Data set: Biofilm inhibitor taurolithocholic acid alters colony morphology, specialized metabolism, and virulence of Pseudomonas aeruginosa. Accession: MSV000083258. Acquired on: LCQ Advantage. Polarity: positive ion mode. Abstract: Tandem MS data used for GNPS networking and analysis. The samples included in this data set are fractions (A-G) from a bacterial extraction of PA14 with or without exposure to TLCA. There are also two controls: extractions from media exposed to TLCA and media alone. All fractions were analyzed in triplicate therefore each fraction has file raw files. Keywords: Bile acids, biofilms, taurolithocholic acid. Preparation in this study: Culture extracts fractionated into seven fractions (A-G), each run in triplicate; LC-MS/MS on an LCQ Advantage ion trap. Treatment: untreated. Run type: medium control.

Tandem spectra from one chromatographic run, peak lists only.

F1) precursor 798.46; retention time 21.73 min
strong (>30%): 455.79 740.56 780.66 798.07
medium (5-30%): 408.78 590.88 693.71 726.84 755.14 761.88

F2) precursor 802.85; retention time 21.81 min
strong (>30%): 643.84 659.02 769.27 787.56 803.23
medium (5-30%): 640.43 665.50 741.06 784.70

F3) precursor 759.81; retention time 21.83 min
strong (>30%): 298.48 299.49 429.77 502.70 503.71 504.69
medium (5-30%): 280.87 300.51 428.60 430.70

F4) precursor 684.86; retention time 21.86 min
strong (>30%): 428.81 429.72
medium (5-30%): 354.87 355.76 358.30 666.36 684.81
weak (<5%): 359.32 428.19 459.83

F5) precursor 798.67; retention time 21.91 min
strong (>30%): 568.89 740.98 741.61 744.96 762.16 766.63 781.08
medium (5-30%): 551.71 640.67 680.17

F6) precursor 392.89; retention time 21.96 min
strong (>30%): 148.84 149.87 166.58 260.33 261.36 278.77 279.68
medium (5-30%): 167.68 259.51 280.68

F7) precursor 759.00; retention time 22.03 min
strong (>30%): 298.46 428.76 502.72 503.76
medium (5-30%): 280.82 299.49 312.67 358.33 429.71 740.68

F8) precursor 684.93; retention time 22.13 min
strong (>30%): 428.78 429.75
medium (5-30%): 354.80 358.53 359.45 684.78
weak (<5%): 298.46 356.04 372.33 428.05

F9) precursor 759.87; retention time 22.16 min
strong (>30%): 298.56 299.50 300.49 429.77 502.70 503.74 504.74
medium (5-30%): 428.69 430.69 741.55

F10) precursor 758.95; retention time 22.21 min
strong (>30%): 298.45 428.80 502.66
medium (5-30%): 280.80 299.55 354.89 358.44 429.80 503.76 740.49

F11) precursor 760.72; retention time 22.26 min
strong (>30%): 282.76 298.48 299.54 300.52 428.80 430.65 502.71 503.74 504.69
medium (5-30%): 742.50

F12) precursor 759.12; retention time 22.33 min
strong (>30%): 298.43 299.49 428.75 502.72 503.72
medium (5-30%): 280.85 354.71 359.40 429.73 758.91

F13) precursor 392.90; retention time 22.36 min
strong (>30%): 148.89 149.81 261.44 278.70 279.71
medium (5-30%): 150.88 166.60 167.58 260.43 280.69

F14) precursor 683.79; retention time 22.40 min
strong (>30%): 428.73
medium (5-30%): 354.69 358.14 358.92 683.94
weak (<5%): 268.52 444.65 460.35 650.45 668.47

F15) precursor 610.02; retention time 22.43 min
strong (>30%): 354.79 609.72
medium (5-30%): 266.82 284.51 298.31 370.62 386.37 576.31
weak (<5%): 238.47 592.55

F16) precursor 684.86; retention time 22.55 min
strong (>30%): 428.75 429.81
medium (5-30%): 354.89 358.47 359.42 444.74 684.84
weak (<5%): 298.58 355.90 650.59

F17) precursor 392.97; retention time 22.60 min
strong (>30%): 148.88 149.89 166.71 260.40 261.44 278.72 279.68
medium (5-30%): 166.04 167.70 280.66

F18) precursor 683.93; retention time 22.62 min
strong (>30%): 428.73
medium (5-30%): 354.83 358.37 683.95
weak (<5%): 266.69 298.56 357.45 444.55 460.13

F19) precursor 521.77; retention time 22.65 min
strong (>30%): 395.60 409.54
medium (5-30%): 236.94 300.60 328.14 333.57 365.49 377.62 502.62 521.84

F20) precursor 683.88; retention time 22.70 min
strong (>30%): 358.43 428.76
medium (5-30%): 238.52 354.75 683.88
weak (<5%): 282.43 351.22 372.58 386.45 459.52

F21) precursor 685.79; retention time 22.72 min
strong (>30%): 428.76 429.82 430.77
medium (5-30%): 354.81 358.41 359.30 360.43 460.37 683.97 685.91

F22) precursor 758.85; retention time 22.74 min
strong (>30%): 298.48 428.70 502.70 503.74
medium (5-30%): 280.80 297.77 299.53 357.99 429.77 740.69

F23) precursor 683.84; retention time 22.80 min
strong (>30%): 428.75
medium (5-30%): 224.71 354.68 358.50 460.47
weak (<5%): 238.59 298.19 357.70 372.63

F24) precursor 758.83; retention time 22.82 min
strong (>30%): 298.59 428.80 502.70
medium (5-30%): 280.88 297.91 299.44 312.67 358.53 503.70 740.51

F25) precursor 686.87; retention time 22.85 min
strong (>30%): 428.72 429.77 430.77 431.75
medium (5-30%): 356.07 359.21 360.61 446.83 668.69 686.75

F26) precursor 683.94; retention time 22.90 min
strong (>30%): 428.75
medium (5-30%): 354.78 358.44 683.73
weak (<5%): 238.66 284.64 298.77 370.92 460.05 666.38

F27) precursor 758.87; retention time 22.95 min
strong (>30%): 298.49 428.72 502.69
medium (5-30%): 280.88 299.50 354.80 358.33 429.81 503.69 740.57

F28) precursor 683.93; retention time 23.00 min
strong (>30%): 428.72
medium (5-30%): 354.79 358.34 683.84
weak (<5%): 238.33 268.88 284.53 444.63 460.33

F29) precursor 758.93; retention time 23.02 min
strong (>30%): 298.48 428.78 502.77 503.66
medium (5-30%): 266.64 280.89 299.54 358.37 429.68 740.73

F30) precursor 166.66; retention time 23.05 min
strong (>30%): 119.99 148.74 166.77
medium (5-30%): 74.70 104.49 120.84 151.38 165.13
weak (<5%): 112.54 163.53

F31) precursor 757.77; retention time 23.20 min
strong (>30%): 298.37 358.37 428.64 502.68
medium (5-30%): 266.83 280.90 312.35 344.52 354.65 414.75

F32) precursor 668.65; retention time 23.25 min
strong (>30%): 527.14 548.29 556.26 578.51

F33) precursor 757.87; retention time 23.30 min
strong (>30%): 298.39 428.77 502.69
medium (5-30%): 266.80 280.85 282.52 358.30 414.78 588.29 758.08

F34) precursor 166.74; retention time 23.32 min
strong (>30%): 148.80 166.74
medium (5-30%): 104.85 119.82 120.75 148.13
weak (<5%): 124.64 149.73 164.18

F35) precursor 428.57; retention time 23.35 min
strong (>30%): 358.19 399.89 418.92 428.88
medium (5-30%): 168.79 261.69 310.32 316.86 326.86 410.93

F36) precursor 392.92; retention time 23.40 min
strong (>30%): 148.79 260.34 261.41 278.72 279.70
medium (5-30%): 112.35 149.76 166.69 167.63 280.67

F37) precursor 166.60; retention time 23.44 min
strong (>30%): 119.81 148.63 166.75
medium (5-30%): 92.83 104.94 133.68 138.86 149.74
weak (<5%): 137.95 146.60

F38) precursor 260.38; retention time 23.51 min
strong (>30%): 242.62
medium (5-30%): 135.99 168.76 182.57 213.72 228.71 232.84 241.68
weak (<5%): 210.81 231.74

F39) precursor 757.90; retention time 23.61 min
strong (>30%): 298.40 428.78 502.66
medium (5-30%): 266.80 280.93 312.48 354.73 358.44 414.56 758.06

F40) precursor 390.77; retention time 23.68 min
strong (>30%): 148.85 166.64 278.61
medium (5-30%): 259.85 260.51
weak (<5%): 112.47 162.90 165.89 258.70

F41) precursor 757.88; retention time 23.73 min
strong (>30%): 298.42 428.67 502.66
medium (5-30%): 280.79 297.55 312.19 354.73 358.49 414.79 758.12

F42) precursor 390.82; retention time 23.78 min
strong (>30%): 148.87 166.62 278.61
medium (5-30%): 260.38
weak (<5%): 112.55 162.93 180.60 259.63

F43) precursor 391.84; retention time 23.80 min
strong (>30%): 148.87 260.35 278.62
medium (5-30%): 112.45 166.60 259.40
weak (<5%): 180.59 277.54 390.19

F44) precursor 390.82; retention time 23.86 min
strong (>30%): 148.88 166.62 278.62
medium (5-30%): 259.76 260.50
weak (<5%): 112.18 162.85 180.66 277.35

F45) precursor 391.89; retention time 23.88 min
strong (>30%): 148.86 260.34 278.62
medium (5-30%): 112.58 166.64 259.44
weak (<5%): 162.81 258.26 279.71

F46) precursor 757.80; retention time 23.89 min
strong (>30%): 298.43 428.75 502.69
medium (5-30%): 266.79 280.79 282.56 284.38 312.54 358.26 414.77

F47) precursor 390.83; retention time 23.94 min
strong (>30%): 148.86 166.65 278.62
medium (5-30%): 259.67 260.41
weak (<5%): 165.48

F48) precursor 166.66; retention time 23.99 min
strong (>30%): 148.84 166.82
medium (5-30%): 119.90 120.75
weak (<5%): 104.83 122.90 138.84 147.60 152.68 164.63

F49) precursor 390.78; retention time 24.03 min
strong (>30%): 148.84 166.62 278.64
medium (5-30%): 260.36
weak (<5%): 111.85 112.60 149.80 180.69 259.33

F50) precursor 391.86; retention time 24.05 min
strong (>30%): 148.85 260.52 278.66
medium (5-30%): 112.53 166.64 259.89
weak (<5%): 149.62 162.71 277.75

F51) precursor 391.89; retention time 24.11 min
strong (>30%): 148.88 260.35 278.64
medium (5-30%): 112.59 166.60
weak (<5%): 258.55 259.54

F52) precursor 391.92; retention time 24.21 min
strong (>30%): 148.83 166.64 260.43 278.62
medium (5-30%): 259.76
weak (<5%): 112.38 259.11 279.46

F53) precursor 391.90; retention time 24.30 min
strong (>30%): 148.87 166.67 260.40 278.66
medium (5-30%): 259.64
weak (<5%): 112.62 162.75 180.41 259.00 277.66

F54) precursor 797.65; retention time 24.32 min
strong (>30%): 411.05 779.93 788.84
medium (5-30%): 708.82 735.99 778.50

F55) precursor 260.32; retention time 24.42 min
strong (>30%): 242.67
medium (5-30%): 135.41 136.24 146.87 182.62 201.71 214.05 214.75 224.68 241.65

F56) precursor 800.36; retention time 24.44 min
strong (>30%): 377.63 459.72 460.96 506.70 612.40 736.34 750.84 769.00 798.63 800.62

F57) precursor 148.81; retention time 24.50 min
strong (>30%): 148.83
medium (5-30%): 130.61
weak (<5%): 58.46 72.64 78.79 85.80 116.71 129.14 134.28

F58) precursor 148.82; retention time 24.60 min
strong (>30%): 148.89
medium (5-30%): 84.78 130.62
weak (<5%): 85.72 106.57 116.13 129.76 134.11

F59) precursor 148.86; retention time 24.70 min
strong (>30%): 148.83
weak (<5%): 72.70 100.61 103.95 115.78 116.58 130.93 134.53

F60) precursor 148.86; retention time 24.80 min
strong (>30%): 148.84
medium (5-30%): 116.59
weak (<5%): 56.73 103.93 105.73 115.65 134.05 134.74

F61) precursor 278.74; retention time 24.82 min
strong (>30%): 166.57 204.50
medium (5-30%): 148.66 182.16 222.80 229.01 232.83 242.70 260.71 261.69

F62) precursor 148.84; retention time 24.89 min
strong (>30%): 148.77
medium (5-30%): 116.53
weak (<5%): 104.85 129.69 130.61 131.80 134.03

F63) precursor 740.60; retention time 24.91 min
strong (>30%): 581.84 655.55
medium (5-30%): 511.89 722.76

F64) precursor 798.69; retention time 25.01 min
strong (>30%): 629.70 742.29 773.58 796.88
medium (5-30%): 755.48 789.20

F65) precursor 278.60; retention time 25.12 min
strong (>30%): 166.66 204.45 260.77
medium (5-30%): 113.78 121.80 135.83 148.76 200.77
weak (<5%): 133.83 218.34

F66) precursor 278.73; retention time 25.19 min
strong (>30%): 148.76 166.64 204.57
medium (5-30%): 138.67 180.69 202.80 203.82 260.62 278.86
weak (<5%): 232.97

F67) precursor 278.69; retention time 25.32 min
strong (>30%): 166.48 204.48
medium (5-30%): 148.71 162.85 221.75 236.58 259.88 260.58 278.82
weak (<5%): 156.55

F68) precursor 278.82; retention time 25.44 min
strong (>30%): 204.54
medium (5-30%): 148.77 162.86 166.59 203.76 221.04 248.77 260.53 278.79
weak (<5%): 201.75

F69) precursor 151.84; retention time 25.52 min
strong (>30%): 151.72
medium (5-30%): 57.72 123.86 132.70 134.51
weak (<5%): 88.74 89.62 106.67 124.91 149.99

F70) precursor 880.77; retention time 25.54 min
strong (>30%): 589.12 607.17 798.21 845.33 863.16 880.38
medium (5-30%): 476.88 502.94 551.32 672.25

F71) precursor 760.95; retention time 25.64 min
strong (>30%): 298.52 299.47 300.44 428.87 503.71 504.69 742.44
medium (5-30%): 282.95 430.81 502.54

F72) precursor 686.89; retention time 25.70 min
strong (>30%): 428.78 429.75 430.74 431.72
medium (5-30%): 224.45 359.59 360.37 446.59 668.60 686.93

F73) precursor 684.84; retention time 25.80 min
strong (>30%): 428.76 429.85
medium (5-30%): 354.74 358.37 666.63 683.13 684.93
weak (<5%): 359.48 370.80 667.73

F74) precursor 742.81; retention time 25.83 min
strong (>30%): 386.47 547.45 616.30 742.78
medium (5-30%): 340.86 583.76 584.63 727.98

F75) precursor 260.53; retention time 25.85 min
strong (>30%): 242.70 260.77
medium (5-30%): 115.98 182.63 196.66 214.81 224.57 226.91 232.30 242.03

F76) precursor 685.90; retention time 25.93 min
strong (>30%): 428.76 429.79 430.80
medium (5-30%): 354.79 355.71 358.38 359.32 360.29 683.97 686.04

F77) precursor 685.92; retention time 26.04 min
strong (>30%): 428.83 429.75 430.73
medium (5-30%): 354.73 355.79 356.80 358.40 359.39 667.53 685.89

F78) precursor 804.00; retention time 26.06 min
strong (>30%): 413.03
medium (5-30%): 412.36 788.35
weak (<5%): 689.86 718.33 803.91

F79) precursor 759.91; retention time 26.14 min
strong (>30%): 298.44 428.76 429.77 502.76 503.66
medium (5-30%): 280.81 299.47 300.56 504.73 741.59

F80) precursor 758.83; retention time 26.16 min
strong (>30%): 298.51 428.70 502.71
medium (5-30%): 280.81 299.58 312.38 358.52 429.78 503.67 757.18

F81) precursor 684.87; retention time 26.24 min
strong (>30%): 428.80 429.78
medium (5-30%): 354.72 357.95 358.56 359.51 444.73 666.27 684.83
weak (<5%): 372.08

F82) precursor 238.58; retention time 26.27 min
strong (>30%): 162.77 220.35 238.92
medium (5-30%): 122.83 140.96 148.87 178.82 180.68 202.71 220.96

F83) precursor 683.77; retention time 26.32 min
strong (>30%): 428.70
medium (5-30%): 284.46 354.60 358.33 444.85
weak (<5%): 238.62 454.14 460.39 665.22 683.81

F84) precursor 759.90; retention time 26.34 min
strong (>30%): 298.61 299.53 300.52 358.50 428.72 429.83 502.68 503.68 504.71
medium (5-30%): 280.89

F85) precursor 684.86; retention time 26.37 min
strong (>30%): 428.75 429.75
medium (5-30%): 354.86 358.45 359.46 460.42 666.48 684.78
weak (<5%): 355.87 444.66

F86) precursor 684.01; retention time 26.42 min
strong (>30%): 428.75
medium (5-30%): 354.75 358.43 683.76
weak (<5%): 284.57 340.87 428.13 444.54 460.20

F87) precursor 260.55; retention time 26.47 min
strong (>30%): 242.02 242.73 260.84
medium (5-30%): 135.99 140.73 193.44 200.94 214.82 224.64 225.60

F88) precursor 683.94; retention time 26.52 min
strong (>30%): 428.72
medium (5-30%): 354.78 357.65 358.52 444.70 684.12
weak (<5%): 298.65 340.54 370.80 372.32

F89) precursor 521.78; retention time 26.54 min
strong (>30%): 336.87 385.93 390.89 395.51 409.64 504.39 521.65
medium (5-30%): 299.69 301.26 333.58

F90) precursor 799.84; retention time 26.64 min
strong (>30%): 799.59
medium (5-30%): 381.12 427.59 631.61 644.12 766.63 797.98

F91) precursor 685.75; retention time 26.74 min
strong (>30%): 428.72 429.77 430.76
medium (5-30%): 284.34 355.07 355.77 358.81 359.60 360.40 685.74

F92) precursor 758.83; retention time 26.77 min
strong (>30%): 297.99 298.61 428.71 502.71 503.71
medium (5-30%): 280.91 299.42 354.74 358.49 429.72

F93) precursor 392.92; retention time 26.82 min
strong (>30%): 148.80 149.84 166.68 261.42 278.72 279.65
medium (5-30%): 150.80 167.68 259.45 260.40

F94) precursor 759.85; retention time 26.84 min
strong (>30%): 298.56 299.60 428.80 502.78 503.74 504.72
medium (5-30%): 297.65 358.57 429.70 430.67

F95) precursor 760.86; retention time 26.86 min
strong (>30%): 298.40 299.48 300.35 430.73 502.70 503.98 504.83 505.71 742.39 759.07

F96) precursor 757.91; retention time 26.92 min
strong (>30%): 298.40 428.69 502.68
medium (5-30%): 266.72 280.78 282.47 312.63 358.03 358.64 414.73

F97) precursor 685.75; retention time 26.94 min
strong (>30%): 428.78 429.78
medium (5-30%): 354.83 355.85 358.28 359.37 430.79 445.82 667.32 686.06

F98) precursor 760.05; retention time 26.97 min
strong (>30%): 298.54 299.59 428.73 429.76 430.73 502.76 503.67 504.73
medium (5-30%): 300.52 358.63

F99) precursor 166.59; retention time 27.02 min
strong (>30%): 148.56 166.87
medium (5-30%): 119.97 120.78 138.79 152.53
weak (<5%): 98.80 104.89 123.74 149.78

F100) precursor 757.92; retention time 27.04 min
strong (>30%): 298.38 428.62 502.63
medium (5-30%): 280.95 284.52 312.55 354.79 358.39 414.77 757.77

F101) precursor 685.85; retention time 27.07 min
strong (>30%): 428.67 429.75 430.70
medium (5-30%): 300.51 354.76 355.74 356.79 358.54 359.39 360.33

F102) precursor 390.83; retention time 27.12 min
strong (>30%): 148.87 166.66 278.62
medium (5-30%): 112.57 259.92 260.55
weak (<5%): 148.19 162.91 165.95 180.56

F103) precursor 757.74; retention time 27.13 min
strong (>30%): 298.43 428.68 502.71
medium (5-30%): 266.80 280.65 282.34 354.69 358.09 414.85 757.89

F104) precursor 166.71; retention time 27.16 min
strong (>30%): 148.66 166.79
medium (5-30%): 120.80
weak (<5%): 60.73 119.71 122.76 134.82 138.62 149.77 151.93

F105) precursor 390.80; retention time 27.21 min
strong (>30%): 148.85 166.66 278.62
medium (5-30%): 112.51 259.85 260.48
weak (<5%): 162.82

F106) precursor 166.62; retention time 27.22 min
strong (>30%): 148.79 166.76
medium (5-30%): 138.75 149.92
weak (<5%): 120.81 134.49 137.74 145.92 147.11 148.17

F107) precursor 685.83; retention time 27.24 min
strong (>30%): 428.77 429.83 430.75
medium (5-30%): 354.62 355.93 358.44 359.40 360.38 667.28 685.85

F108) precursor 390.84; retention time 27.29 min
strong (>30%): 148.82 166.63 278.63
medium (5-30%): 260.04 260.65
weak (<5%): 112.54

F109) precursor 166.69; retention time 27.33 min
strong (>30%): 148.79 166.83
medium (5-30%): 134.52
weak (<5%): 71.71 82.67 104.81 110.66 120.76 130.60 138.64

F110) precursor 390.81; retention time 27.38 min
strong (>30%): 148.84 166.65 278.59
medium (5-30%): 259.63 260.41
weak (<5%): 112.01 166.01

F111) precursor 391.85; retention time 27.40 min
strong (>30%): 148.87 166.57 260.40 278.62
medium (5-30%): 112.55 259.61
weak (<5%): 180.64 258.89

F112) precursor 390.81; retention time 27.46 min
strong (>30%): 148.86 166.62 278.64
medium (5-30%): 260.43
weak (<5%): 112.47 162.85 258.68 259.56 277.83

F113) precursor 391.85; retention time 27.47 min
strong (>30%): 148.87 260.45 278.62
medium (5-30%): 112.50 166.65 259.83
weak (<5%): 180.46 259.17

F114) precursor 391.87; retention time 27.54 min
strong (>30%): 148.85 166.65 260.34 278.61
medium (5-30%): 112.57 259.10
weak (<5%): 149.87 180.59 258.36 279.65

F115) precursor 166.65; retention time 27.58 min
strong (>30%): 166.87
medium (5-30%): 148.81
weak (<5%): 105.73 106.84 123.63 124.83 138.64 165.14

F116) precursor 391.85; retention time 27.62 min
strong (>30%): 148.86 260.36 278.59
medium (5-30%): 166.60 259.36
weak (<5%): 112.07 112.70 149.77 258.60

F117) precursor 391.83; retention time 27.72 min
strong (>30%): 148.87 166.64 260.49 278.63
medium (5-30%): 112.45 259.79
weak (<5%): 258.71

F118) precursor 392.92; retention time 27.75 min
strong (>30%): 148.87 149.88 260.51 261.43 278.71 279.65
medium (5-30%): 112.55 166.72 167.65 280.76
